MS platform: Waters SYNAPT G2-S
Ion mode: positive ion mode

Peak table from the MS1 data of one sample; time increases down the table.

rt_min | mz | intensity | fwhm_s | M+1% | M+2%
9.34 | 443.333 | 3.1e3 | 25 | - | -
9.54 | 311.255 | 4.4e4 | 17 | 18 | -
9.54 | 355.281 | 1.6e4 | 20 | 19 | -
9.54 | 327.229 | 3.8e3 | 17 | - | -
9.54 | 373.232 | 2.8e3 | 20 | - | -
9.60 | 337.234 | 1.5e4 | 15 | 18 | -
9.60 | 256.264 | 1.3e4 | 15 | - | -
9.68 | 282.279 | 8.4e3 | 13 | - | -
9.74 | 522.596 | 4.0e3 | 21 | - | -
9.82 | 170.097 | 6.4e3 | 239 | - | -
9.82 | 343.131 | 2.9e3 | 37 | 17 | -
9.88 | 325.271 | 1.8e4 | 17 | - | -
9.96 | 550.627 | 3.0e4 | 20 | 40 | -
9.96 | 369.297 | 2.2e4 | 15 | 22 | -
9.96 | 413.323 | 1.9e4 | 15 | - | -
9.96 | 457.349 | 1.3e4 | 15 | - | -
9.96 | 311.126 | 4.4e3 | 25 | 17 | -
9.96 | 501.375 | 4.4e3 | 15 | - | -
9.96 | 385.271 | 3.0e3 | 15 | - | -
10.29 | 427.338 | 4.6e3 | 20 | - | -
10.55 | 524.358 | 3.8e3 | 15 | - | -
10.68 | 393.297 | 3.6e4 | 12 | - | -
10.68 | 413.265 | 1.3e4 | 17 | 26 | 5
10.68 | 409.270 | 9.7e3 | 12 | - | -
10.68 | 429.239 | 8.1e3 | 17 | 29 | -
10.76 | 173.079 | 6.8e3 | 247 | - | -
10.96 | 339.345 | 2.6e4 | 12 | - | -
10.96 | 321.315 | 8.9e3 | 12 | - | -
11.15 | 457.270 | 4.5e3 | 25 | 34 | 9
11.15 | 215.125 | 3.8e3 | 242 | 17 | -
11.23 | 441.296 | 5.9e3 | 25 | 28 | -
11.49 | 229.141 | 5.1e3 | 247 | - | -
11.84 | 357.147 | 5.9e3 | 40 | 21 | -
11.90 | 373.120 | 3.1e3 | 36 | 22 | -
12.04 | 217.105 | 6.9e3 | 238 | - | -
12.37 | 610.182 | 1.9e4 | 16 | 63 | 41
12.37 | 631.111 | 6.1e3 | 16 | 54 | 46
12.43 | 273.167 | 3.2e3 | 238 | - | -
12.70 | 124.087 | 1.0e4 | 231 | - | -
12.84 | 684.200 | 6.0e3 | 20 | 65 | 47
12.84 | 705.130 | 3.9e3 | 17 | 66 | 62
12.98 | 701.407 | 5.2e3 | 17 | - | -
12.98 | 685.433 | 4.7e3 | 17 | - | -
13.17 | 102.128 | 2.8e3 | 17 | - | -
13.25 | 158.965 | 6.5e3 | 28 | - | -
13.25 | 258.899 | 5.4e3 | 17 | - | -
13.25 | 103.956 | 3.7e3 | 153 | - | -
13.25 | 128.144 | 3.1e3 | 16 | - | -
13.25 | 394.873 | 3.0e3 | 17 | - | -
13.31 | 230.140 | 4.6e3 | 20 | - | -
13.31 | 371.162 | 3.5e3 | 20 | - | -
13.37 | 139.988 | 8.7e4 | 20 | - | -
13.37 | 247.167 | 2.7e3 | 28 | - | -
13.45 | 125.987 | 6.0e3 | 16 | - | -
13.51 | 184.885 | 3.8e3 | 13 | - | -
13.51 | 156.890 | 2.8e3 | 16 | - | -
13.64 | 141.959 | 3.7e3 | 44 | - | -
13.78 | 113.964 | 1.9e4 | 39 | - | -
13.78 | 137.988 | 1.4e4 | 43 | 7 | -
13.84 | 126.972 | 4.0e3 | 55 | 9 | 5
